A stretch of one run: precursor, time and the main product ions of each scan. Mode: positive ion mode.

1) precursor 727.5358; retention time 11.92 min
strong (>30%): 227.0065 685.6100 686.6109
medium (5-30%): 119.1129 129.0819 133.0998 266.0312 275.2225 286.0022 389.0361 403.3544 446.1951 485.9311 487.5164 681.6389 687.6084 692.4528 699.1578 706.9796 723.9799 724.7017 725.5381

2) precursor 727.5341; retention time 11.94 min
strong (>30%): 685.7818 686.7855
medium (5-30%): 687.7915
weak (<5%): 119.1450 157.1824 207.2142 217.1250 227.0663 233.2271 235.2441 249.3138 321.0265 341.3854 511.4981 547.8484 593.1143 681.8260 682.5863 685.9817 689.7880 724.9048 725.7940

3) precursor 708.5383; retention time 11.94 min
strong (>30%): 495.5154 551.6071 663.7927
medium (5-30%): 74.0806 227.0641 262.1135 277.3182 439.4236 496.5197 552.6129 588.8473 608.6965 631.6806 638.7048 662.7022 664.8051 671.6714 688.4868 704.7936 705.8146 706.6842 706.9943

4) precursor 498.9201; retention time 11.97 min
strong (>30%): 227.0661
medium (5-30%): 91.0256 130.0484 159.0427 228.0715 229.0741 266.1021 275.2364 295.0895 299.2713 305.3077 321.0191 363.1104 364.1053 431.1352 457.5147 458.5458 463.5085 464.0015 495.5855 496.5635 497.0795

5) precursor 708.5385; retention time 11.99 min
strong (>30%): 495.3891 663.6193 664.6236
medium (5-30%): 227.0059 383.2454 439.3120 496.3961 551.4645 552.4700 553.4803 607.5396 665.6324 705.6711 706.8049
weak (<5%): 365.0172 440.3173 497.3999 608.5499 645.6329 666.6286 705.5643 706.4972

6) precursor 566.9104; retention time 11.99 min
strong (>30%): 227.0063 363.0175 431.0211
medium (5-30%): 159.0051 181.1239 201.1060 239.2115 295.0129 303.2884 364.0194 381.3936 384.4318 385.3260 432.0583 452.3115 491.5339 521.7004 526.1909 529.4240 534.9758 563.5135 564.4510

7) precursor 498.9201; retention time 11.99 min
strong (>30%): 227.0073
medium (5-30%): 62.0919 159.0009 195.1496 207.0690 243.2398 250.9429 292.9883 295.0145 296.0182 303.3127 363.0138 366.9821 419.4577 428.3261 431.0168 455.0207 457.4695 495.6965 496.9651 497.3737 498.9158

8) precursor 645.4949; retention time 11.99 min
strong (>30%): 162.1466 175.1466 206.1749 207.1468 209.1652 217.9760 235.1908 243.1746 319.3018 335.2967 363.0107 387.3566 408.3757 444.1865 533.5136 547.5345 548.5252 559.5396 642.5920 643.5120 643.5618 643.7563

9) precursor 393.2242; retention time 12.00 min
strong (>30%): 109.1264 119.1162 130.1149 159.0101 189.0280 190.9513 227.0052 350.8974 355.2339 388.1366 390.2493 390.2807 391.3001

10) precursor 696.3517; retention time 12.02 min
strong (>30%): 622.3716 624.3691 629.4745 660.3517 694.3237
medium (5-30%): 226.9486 273.1776 277.1802 439.3089 473.3451 586.3915 587.3928 588.3941 589.4085 607.3906 623.3807 631.4863 658.3477 659.3426 662.3522 693.4919 694.6081

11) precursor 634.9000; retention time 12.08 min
strong (>30%): 159.0032 227.0090 363.0178 431.0235
medium (5-30%): 161.0565 165.0496 169.1640 247.0960 303.3138 321.3228 347.3336 364.0278 497.5536 500.5061 547.5226 569.4548 597.5103 631.6133 631.6413 631.7448 632.6285 633.2716

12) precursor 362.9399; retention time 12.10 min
strong (>30%): 159.0456 227.0670
medium (5-30%): 91.0212 228.0750 361.3238 361.3647 361.4183
weak (<5%): 49.0615 131.0724 157.0644 160.0470 173.2134 189.9430 198.0765 216.0294 268.1134 279.2811 291.0331 295.1718 343.3564 345.3512 361.2458

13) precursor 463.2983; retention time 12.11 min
strong (>30%): 160.8704 227.0689
medium (5-30%): 133.9253 159.0462 186.1783 228.0671 246.2336 266.0986 293.1153 328.2434 376.3617 378.3765 379.3297 392.9151 393.4039 394.4042 421.1174 460.5356 461.4998 461.5331 461.6556

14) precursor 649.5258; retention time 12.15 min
strong (>30%): 235.2502 519.6309 646.8021
medium (5-30%): 177.2144 198.1542 207.2040 227.0662 236.2560 253.2355 319.3834 320.3979 322.3946 333.3738 475.6529 507.6209 520.6348 521.6394 535.6355 631.8137 645.7999 647.8076 647.9332

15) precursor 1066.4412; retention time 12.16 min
strong (>30%): 444.3296 446.3270 448.3268
medium (5-30%): 222.1771 227.0670 445.3333 447.3315 449.3297 450.3231 499.1617 589.5789
weak (<5%): 177.1104 216.7852 217.0374 220.1779 293.7329 343.2162 345.2037 431.1407 590.5778 650.8295 1064.9257

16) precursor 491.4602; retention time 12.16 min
strong (>30%): 154.1030 217.2310 227.0726 264.0222 288.1640 301.3216 355.3377 357.3346 448.0114 449.4094 449.4972 450.4962 465.3506 475.7666 488.5725 488.7329 489.0895 489.3806 489.5430 489.5827 489.6749 489.7303

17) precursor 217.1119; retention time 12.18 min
strong (>30%): 158.1371 173.1195 174.1555 215.1443 215.1757

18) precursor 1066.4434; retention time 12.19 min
strong (>30%): 444.2152 446.2138 447.2133 448.2126
medium (5-30%): 139.0650 222.1228 227.0100 258.0920 270.3311 279.1367 280.1586 409.1281 444.3560 445.2159 445.9519 446.2798 449.2140 449.2871 450.2081 589.4246 590.4348 1064.6812

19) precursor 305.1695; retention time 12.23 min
strong (>30%): 110.0679 133.9607 214.7686 236.9896 239.8476 247.1364 303.1457

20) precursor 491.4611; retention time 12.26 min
strong (>30%): 489.5502
medium (5-30%): 159.0038 170.0915 173.0612 217.0014 233.1456 286.9752 335.1145 347.3287 357.2439 359.2181 423.2495 426.7827 449.3721 451.3892 453.4823 453.9031 470.3052 489.3673 489.4242 491.4655

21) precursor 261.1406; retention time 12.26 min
strong (>30%): 83.0267 120.1089 213.0639 259.0416 259.0929 259.1757 259.2036

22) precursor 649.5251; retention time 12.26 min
strong (>30%): 207.1506 447.4926
medium (5-30%): 153.1033 208.1537 218.2023 227.0063 245.0935 271.0407 304.3447 319.3021 321.3188 322.3680 335.2420 352.3062 378.9871 519.4953 520.4881 527.3422 601.6685 646.6426 647.5982 647.6850

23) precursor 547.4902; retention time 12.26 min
strong (>30%): 141.0928 155.1073 168.9951 189.0280 213.2092 309.1996 343.2527 351.3504 465.6547 467.6628 481.3870 482.4216 483.0558 483.3784 505.6923 508.5162 508.6823 512.4694 517.5060 544.4230 545.4976 545.5976

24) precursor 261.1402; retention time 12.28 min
strong (>30%): 116.1088 122.1577 177.9956 181.0685 189.0764 191.0002 192.0802 259.2127 259.2548

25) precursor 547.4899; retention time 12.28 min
strong (>30%): 107.1400 173.1631 199.1887 244.0634 335.9442 363.1039 394.4188 421.1161 479.3536 481.5038 503.5006 506.6056 512.6051 545.5895 545.6385 545.6839

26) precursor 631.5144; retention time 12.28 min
strong (>30%): 159.0453 227.0660 363.1125 431.1324
medium (5-30%): 153.1327 157.0725 173.1788 182.0207 223.0904 291.3345 295.0855 305.3074 351.4366 373.4233 449.4141 465.3787 495.2882 499.1528 505.6158 563.5961 629.7889 629.8347

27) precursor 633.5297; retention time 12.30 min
strong (>30%): 159.0443 227.0664 363.1122 431.1355 631.8150
medium (5-30%): 193.1836 207.2032 253.0057 295.0876 364.1144 365.1075 432.1382 496.1107 499.1586 567.1807 569.6111 597.1044 630.7908 630.8785 631.6014 631.7166 631.7562

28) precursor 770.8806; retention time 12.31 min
strong (>30%): 159.0415 227.0671 431.1322 499.1555 567.1766
medium (5-30%): 252.1451 254.2993 363.1147 363.2167 364.1210 470.1645 489.3496 501.3167 555.6872 614.6368 633.8323 635.1967 635.2847 637.2105 701.7590 703.2556 768.7703

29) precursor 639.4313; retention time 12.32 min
strong (>30%): 95.1333 107.0066 130.0535 159.0441 213.2212 227.0635 227.2197 266.0999 295.3170 331.3351 363.1130 369.1787 404.3909 431.1498 483.7858 507.4032 513.6132 541.3782 555.5980 555.7576 637.6957 637.8034

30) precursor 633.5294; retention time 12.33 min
strong (>30%): 159.0456 227.0666 363.1101 431.1335 631.8129
medium (5-30%): 228.0707 295.0894 364.1181 432.1352 449.4164 499.1551 500.1600 549.7532 550.7733 567.1818 574.6713 613.8614 616.8217 630.2061 631.5684 631.7439 631.7621

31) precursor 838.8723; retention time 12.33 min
strong (>30%): 227.0663 635.2026 703.2245
medium (5-30%): 159.0444 228.0680 231.1992 240.2971 295.0926 363.1135 381.4188 431.1308 434.2215 473.1818 499.1649 567.1765 616.7057 771.2172 771.2588 772.8709 782.1385 818.9446 825.8821

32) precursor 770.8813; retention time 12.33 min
strong (>30%): 227.0667 363.1108 499.1557 567.1809 635.1983
medium (5-30%): 133.0536 135.0451 152.1199 158.8919 159.0437 229.0734 234.8750 314.3878 354.0964 431.1346 470.1596 500.1602 568.1885 633.8249 634.8274 767.3824 768.1160

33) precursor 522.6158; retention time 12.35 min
strong (>30%): 184.9396 227.0088 249.9834 251.0199 261.2036 299.9368 320.9380 326.3812 332.3018 348.3815 371.2557 381.2751 405.9341 408.2354 456.5359 476.5747 480.6534 485.9193 486.5338 487.1310 519.4532 520.4618

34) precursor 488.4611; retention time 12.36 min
strong (>30%): 172.1598 177.0705 177.1129 179.0360 196.0219 216.9794 227.0083 229.2726 243.0238 283.0182 420.3614 426.4437 446.3561 453.4152 455.7664 484.4110 485.4142 485.9218 486.4315 486.5074 486.5601 488.4625

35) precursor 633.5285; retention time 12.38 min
strong (>30%): 226.9515 362.9260 430.9143 631.4905
medium (5-30%): 158.9636 294.9362 498.9022 549.4818 550.4858 630.4072 631.4133
weak (<5%): 185.1369 208.1151 243.9442 320.2285 363.9238 381.2122 449.3792 500.8976 566.8846 569.3143 599.3982

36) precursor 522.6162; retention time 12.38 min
strong (>30%): 127.0380 156.1732 170.0123 184.8897 226.9517 250.9113 254.2862 270.3223 273.0339 283.3206 320.8624 321.8618 338.9101 408.1064 408.4161 421.2128 429.3682 437.5019 451.1614 473.2170 520.0184 520.3130

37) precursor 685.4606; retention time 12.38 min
strong (>30%): 226.9535 683.4318
medium (5-30%): 129.9869 151.1478 158.9610 311.3004 331.1797 341.2113 356.0753 389.1964 432.1110 451.2967 515.4581 574.2989 608.3773 613.3474 614.3219 615.4866 682.3755 683.3245 683.3557 683.5507

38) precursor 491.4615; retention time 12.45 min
strong (>30%): 117.0530 122.0943 158.9598 209.0773 226.9480 227.9553 261.1325 261.2162 294.9337 302.7955 351.1640 357.1444 434.2472 449.2668 453.7920 457.7620 459.8040 467.7848 489.2144 489.3014 489.3400 489.4283

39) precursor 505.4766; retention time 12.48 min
strong (>30%): 226.9483 503.2878 503.4404
medium (5-30%): 107.9660 184.8849 201.0340 216.9186 284.2838 300.7954 300.9789 301.9045 320.8656 321.8627 342.1908 388.8456 423.2336 426.7869 437.1736 437.2304 440.0455 502.2057 502.3038

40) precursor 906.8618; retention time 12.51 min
strong (>30%): 226.9582 702.8915
medium (5-30%): 158.9666 227.9622 248.7785 294.9503 362.9358 421.2519 430.9309 466.5564 498.9212 533.2288 566.9042 588.3233 634.9050 637.3429 768.7844 770.8785 772.9094 838.8761 903.5942 904.5990

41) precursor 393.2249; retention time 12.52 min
strong (>30%): 393.2231
medium (5-30%): 149.0331 158.9690 188.9959 226.9542 242.9427 245.2905 258.0519 263.1057 289.9425 349.2913

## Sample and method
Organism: Cyanobacteria
Acquired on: maXis
Preparation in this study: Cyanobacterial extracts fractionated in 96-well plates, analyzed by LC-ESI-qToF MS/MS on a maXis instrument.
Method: LC-ESI-qToF MS/MS, maXis
Data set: Cyanobacteria
